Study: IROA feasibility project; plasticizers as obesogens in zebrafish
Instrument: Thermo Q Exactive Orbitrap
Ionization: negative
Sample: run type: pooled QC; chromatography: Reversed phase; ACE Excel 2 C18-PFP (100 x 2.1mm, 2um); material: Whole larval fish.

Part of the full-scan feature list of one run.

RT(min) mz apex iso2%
0.45 100.988 5.0e4 -
0.45 340.937 1.8e4 -
0.45 246.971 1.7e4 -
0.45 446.900 1.5e4 -
0.46 87.008 3.8e4 -
0.46 238.877 2.2e4 -
0.46 89.075 1.3e5 -
0.46 141.030 1.6e4 -
0.47 88.899 1.3e5 -
0.47 92.025 4.2e4 -
0.47 202.970 3.3e4 -
0.47 530.880 2.0e4 -
0.48 201.968 7.2e4 -
0.48 312.895 2.4e4 -
0.48 100.985 2.0e4 -
0.48 89.077 4.6e4 -
0.48 212.966 1.5e4 -
0.49 89.010 1.4e5 -
0.49 111.973 2.5e4 -
0.49 308.915 1.6e4 -
0.49 172.970 2.8e4 -
0.49 201.015 1.4e4 -
0.50 196.921 5.2e4 -
0.50 290.948 2.9e4 -
0.50 89.024 2.3e4 -
0.51 138.965 3.0e4 -
0.51 224.963 2.8e4 -
0.52 89.075 1.3e5 -
0.52 268.953 2.3e4 -
0.52 88.899 1.2e5 -
0.52 308.930 1.6e4 -
0.53 120.002 1.6e4 -
0.53 100.988 5.2e4 -
0.55 259.876 2.0e4 -
0.55 232.974 7.0e4 -
0.55 426.896 2.3e4 -
0.55 231.978 1.6e4 -
0.56 162.839 1.2e5 -
0.56 164.836 4.0e4 -
0.56 278.980 3.5e4 -
0.56 212.938 1.6e4 -
0.56 194.927 1.6e4 -
0.56 148.967 1.3e5 -
0.56 197.808 1.2e5 -
0.56 160.842 1.1e5 -
0.56 195.811 1.1e5 -
0.56 230.936 1.0e5 -
0.56 168.949 6.4e4 -
0.56 199.805 5.9e4 -
0.56 100.988 5.5e4 -
0.56 270.929 4.5e4 -
0.56 196.943 3.4e4 -
0.56 218.969 3.4e4 -
0.56 196.985 1.9e4 -
0.56 184.944 1.8e4 -
0.56 192.957 1.8e4 -
0.56 204.957 1.1e5 -
0.56 314.918 7.8e4 -
0.56 204.980 5.5e4 -
0.56 298.916 5.5e4 -
0.56 164.963 5.4e4 -
0.56 190.941 4.6e4 -
0.56 238.957 4.3e4 -
0.56 166.933 3.2e4 -
0.56 125.873 2.6e4 -
0.56 266.953 2.4e4 -
0.56 106.993 2.3e4 -
0.56 130.956 2.3e4 -
0.56 216.955 2.3e4 -
0.56 210.962 2.2e4 -
0.56 264.937 2.2e4 -
0.56 226.944 1.8e4 -
0.56 338.917 1.6e4 -
0.57 205.840 7.6e4 -
0.57 207.837 6.9e4 -
0.57 222.985 3.8e4 -
0.57 194.989 3.8e4 -
0.57 213.957 2.3e4 -
0.57 161.850 1.8e4 -
0.57 334.940 1.7e4 -
0.57 134.988 4.5e4 -
0.57 420.879 4.0e4 -
0.57 209.834 2.8e4 -
0.57 210.950 2.3e4 -
0.57 258.916 2.2e4 -
0.57 203.983 2.1e4 -
0.57 140.954 1.7e4 -
0.58 89.010 1.1e5 -
0.58 222.936 2.9e4 -
0.58 217.866 2.3e4 -
0.58 348.928 1.6e4 -
0.58 280.940 1.4e5 -
0.58 88.899 1.1e5 -
0.58 332.901 4.6e4 -
0.58 207.976 3.4e4 -
0.58 173.831 2.5e4 -
0.58 410.900 2.0e4 -
0.58 150.963 1.4e5 -
0.58 252.946 6.5e4 -
0.58 376.887 4.6e4 -
0.58 215.868 3.8e4 -
0.58 330.924 2.8e4 -
0.58 278.925 2.6e4 -
0.58 430.841 1.9e4 -
0.58 246.958 1.8e4 -
0.58 525.866 1.5e4 -
0.59 89.075 1.3e5 -
0.59 156.929 5.9e4 -
0.59 286.920 5.2e4 17
0.59 226.967 4.0e4 -
0.59 328.880 3.8e4 -
0.59 308.931 3.7e4 -
0.59 114.989 3.7e4 -
0.59 118.966 3.1e4 -
0.59 440.887 3.1e4 -
0.59 378.885 3.0e4 -
0.59 324.757 2.5e4 -
0.59 156.913 2.4e4 -
0.59 244.925 2.3e4 -
0.59 217.962 2.2e4 -
0.59 136.910 2.1e4 -
0.59 502.860 2.0e4 -
0.59 278.906 1.9e4 -
0.59 368.871 1.9e4 -
0.59 328.752 1.8e4 -
0.59 175.196 1.7e4 -
0.59 400.864 1.7e4 -
0.59 317.942 1.6e4 -
0.59 128.968 1.5e4 -
0.59 518.825 1.5e4 -
0.59 252.997 1.5e4 -
0.59 210.913 1.5e4 -
0.59 434.870 1.2e5 -
0.59 240.896 1.1e5 -
0.59 200.953 8.8e4 -
0.59 340.885 7.3e4 -
0.59 130.984 6.3e4 -
0.59 284.918 6.2e4 -
0.59 254.941 6.0e4 -
0.59 222.899 5.5e4 -
0.59 244.892 4.9e4 -
0.59 110.943 4.5e4 -
0.59 350.890 4.1e4 -
0.59 226.928 4.0e4 -
0.59 282.935 4.0e4 -
0.59 198.904 3.9e4 -
0.59 401.854 3.4e4 -
0.59 124.984 2.6e4 -
0.59 326.754 2.6e4 -
0.59 305.941 2.3e4 -
0.59 200.935 2.1e4 -
0.59 264.963 1.8e4 -
0.59 108.989 1.8e4 -
0.59 114.939 1.8e4 -
0.59 468.829 1.7e4 -
0.59 266.929 1.6e4 -
0.59 320.887 1.3e5 -
0.59 269.898 1.3e5 -
0.59 178.957 1.1e5 -
0.59 222.947 9.2e4 -
0.59 178.865 8.2e4 -
0.59 196.907 7.2e4 -
0.59 372.902 7.2e4 -
0.59 198.923 7.0e4 -
0.59 208.917 5.6e4 -
0.59 242.894 5.4e4 -
0.59 130.966 4.0e4 -
0.59 330.891 3.4e4 -
0.59 310.917 3.2e4 -
0.59 352.931 3.1e4 -
0.59 374.911 3.1e4 -
0.59 388.874 2.9e4 -
0.59 144.904 2.9e4 -
0.59 112.940 2.9e4 -
0.59 622.806 2.6e4 -
0.59 178.884 2.6e4 -
0.59 202.919 2.5e4 -
0.59 280.922 2.4e4 -
0.59 326.865 2.4e4 -
0.59 252.906 2.4e4 -
0.59 359.880 2.4e4 -
0.59 338.870 2.1e4 -
0.59 530.802 2.1e4 -
0.59 354.869 2.0e4 -
0.59 446.846 1.9e4 -
0.59 261.870 1.9e4 -
0.59 292.870 1.9e4 -
0.59 384.876 1.7e4 -
0.59 241.903 1.7e4 -
0.59 310.879 1.7e4 -
0.59 191.946 1.6e4 -
0.59 389.871 1.5e4 -
0.59 462.862 1.5e4 -
0.60 360.879 1.4e5 -
0.60 334.921 1.2e5 -
0.60 178.948 1.2e5 -
0.60 244.904 1.2e5 -
0.60 154.933 9.9e4 -
0.60 89.011 9.7e4 -
0.60 346.887 8.8e4 -
0.60 270.883 6.1e4 -
0.60 390.878 5.5e4 -
0.60 294.884 5.3e4 -
0.60 432.859 5.2e4 -
0.60 318.871 5.1e4 -
0.60 144.945 4.5e4 -
0.60 450.844 4.4e4 -
0.60 314.872 4.3e4 -
0.60 470.843 4.3e4 -
0.60 315.890 3.8e4 -
0.60 386.878 3.6e4 -
0.60 444.830 3.4e4 -
0.60 291.950 3.0e4 -
0.60 184.858 2.8e4 -
0.60 157.964 2.7e4 -
0.60 392.828 2.5e4 -
0.60 313.889 2.4e4 -
0.60 261.951 2.3e4 -
0.60 488.822 2.3e4 -
0.60 500.799 2.1e4 -
0.60 334.787 1.9e4 -
0.60 266.890 1.9e4 -
0.60 330.877 1.8e4 -
0.60 344.880 1.8e4 -
0.60 161.948 1.8e4 -
0.60 150.954 1.7e4 -
0.60 339.887 1.7e4 -
0.60 357.878 1.5e4 -
0.60 418.903 1.2e5 -
0.60 524.861 7.9e4 -
0.60 144.923 7.6e4 -
0.60 532.815 6.7e4 -
0.60 403.868 6.1e4 -
0.60 400.838 6.0e4 -
0.60 102.948 5.5e4 -
0.60 136.932 5.2e4 -
0.60 230.955 4.8e4 -
0.60 370.886 4.0e4 -
0.60 268.898 3.7e4 -
0.60 200.920 3.3e4 -
0.60 200.903 3.1e4 -
0.60 399.859 2.8e4 -
0.60 202.950 2.6e4 -
0.60 286.934 2.6e4 -
0.60 123.902 2.6e4 -
0.60 148.949 2.6e4 -
0.60 314.888 2.3e4 -
0.60 243.904 2.2e4 -
0.60 231.895 2.0e4 -
0.60 458.835 1.9e4 -
0.60 264.867 1.8e4 -
0.60 157.931 1.6e4 -
0.60 186.878 1.5e4 -
0.60 300.881 1.5e4 -
0.60 352.856 1.5e4 -
0.60 254.884 1.5e4 -
0.61 166.925 7.9e4 -
0.61 418.830 3.3e4 -
0.61 154.914 3.2e4 -
0.61 232.915 2.4e4 -
0.61 546.844 1.9e4 -
0.61 318.890 1.6e4 -
0.61 153.982 1.5e4 -
0.61 138.870 5.9e4 -
0.61 516.846 3.5e4 -
0.61 322.898 1.0e5 -
0.61 89.075 9.5e4 -
0.61 291.051 3.6e4 -
0.61 221.941 2.4e4 -
0.61 102.019 2.2e4 -
0.61 298.916 2.0e4 -
0.62 88.965 1.3e5 -
0.62 180.862 1.1e5 -
0.62 134.875 1.1e5 -
0.62 154.974 8.6e4 -
0.62 162.839 6.1e4 -
0.62 170.871 5.3e4 -
0.62 328.907 3.2e4 -
0.62 242.904 1.7e4 -
0.62 402.928 1.1e5 -
0.62 324.913 9.9e4 -
0.62 88.899 8.3e4 -
0.62 268.943 7.7e4 -
0.62 182.860 5.7e4 -
0.62 229.081 5.0e4 -
0.62 131.082 4.3e4 -
0.62 356.926 3.6e4 -
0.62 126.881 3.2e4 -
0.62 136.863 3.0e4 -
0.62 216.941 2.9e4 -
0.62 310.932 2.8e4 -
0.62 145.098 2.2e4 -
0.62 111.020 2.0e4 -
0.62 238.911 1.7e4 -
0.62 208.979 1.6e4 -
0.62 216.809 1.6e4 -
0.62 127.999 1.5e4 -
0.62 213.106 1.4e5 -
0.62 294.956 8.7e4 -
0.62 161.867 7.5e4 -
0.62 276.967 7.1e4 -
0.62 210.992 6.5e4 -
0.62 328.980 6.1e4 -
0.62 408.944 5.6e4 -
0.62 159.870 5.2e4 -
0.62 130.973 5.0e4 -
0.62 344.955 5.0e4 -
0.62 163.865 4.5e4 -
0.62 148.983 4.5e4 -
0.62 132.995 3.9e4 -
0.62 318.951 3.6e4 -
0.62 362.943 3.0e4 -
0.62 277.982 2.9e4 -
0.62 125.909 2.8e4 -
0.62 257.096 2.8e4 -
0.62 281.094 2.5e4 -
0.62 211.985 2.1e4 -
0.62 130.992 1.9e4 -
0.62 86.007 1.7e4 -
0.63 330.996 9.8e4 -
0.63 140.001 7.8e4 -
0.63 132.868 7.7e4 -
0.63 134.865 7.2e4 -
0.63 346.970 7.0e4 -
0.63 183.096 6.7e4 -
0.63 252.979 5.8e4 -
0.63 155.028 5.5e4 -
0.63 435.024 4.8e4 -
0.63 102.956 4.8e4 -
0.63 450.998 4.4e4 -
0.63 114.002 3.9e4 -
0.63 274.961 3.9e4 -
0.63 235.110 3.5e4 -
0.63 197.112 3.3e4 -
0.63 324.963 3.0e4 -
0.63 230.997 2.7e4 -
0.63 256.983 2.7e4 -
0.63 295.967 2.6e4 -
0.63 385.122 2.5e4 -
0.63 518.986 2.5e4 -
0.63 369.147 2.4e4 -
0.63 161.983 2.0e4 -
0.63 154.992 2.0e4 -
0.63 392.972 1.3e5 -
0.63 208.989 1.1e5 -
0.63 230.971 9.3e4 -
0.63 414.955 9.3e4 -
0.63 189.998 9.2e4 -
0.63 265.120 7.4e4 -
0.63 308.990 7.0e4 -
0.63 122.991 6.8e4 -
0.63 387.010 5.7e4 -
0.63 197.007 5.7e4 -
0.63 397.980 5.4e4 -
0.63 196.007 4.6e4 -
0.63 314.997 4.4e4 -
0.63 487.040 3.9e4 -
0.63 503.010 3.9e4 -
0.63 317.134 3.6e4 -
0.63 301.139 3.3e4 -
0.63 249.126 3.2e4 -
0.63 207.005 2.3e4 -
0.63 555.026 2.2e4 -
0.63 236.004 2.1e4 -
0.63 94.012 2.0e4 -
0.63 152.017 1.9e4 -
0.63 170.028 1.7e4 -
0.63 327.001 1.6e4 -
0.63 237.006 1.4e5 -
0.63 354.990 7.1e4 -
0.63 437.011 4.5e4 -
0.63 301.976 4.1e4 -
0.63 288.006 3.7e4 -
0.63 309.999 3.2e4 -
0.63 426.974 3.2e4 -
0.63 287.124 2.9e4 -
0.63 510.957 2.8e4 -
0.63 298.958 2.8e4 -
0.63 415.039 2.4e4 -
0.63 339.136 2.2e4 -
0.63 292.011 2.1e4 -
0.63 174.039 1.9e4 -
0.63 187.003 1.8e4 -
0.64 317.008 1.2e5 -
0.64 213.997 7.6e4 -
0.64 334.999 6.9e4 -
0.64 332.983 5.0e4 -
0.64 264.995 4.8e4 -
0.64 119.015 4.5e4 -
0.64 410.999 3.5e4 -
0.64 326.975 3.2e4 -
0.64 541.039 2.9e4 -
0.64 378.001 2.9e4 -
0.64 218.994 2.6e4 -
0.64 366.004 2.6e4 -
0.64 175.004 2.3e4 -
0.64 391.972 2.3e4 -
0.64 402.986 2.2e4 -
0.64 629.095 2.2e4 -
0.64 432.979 2.0e4 -
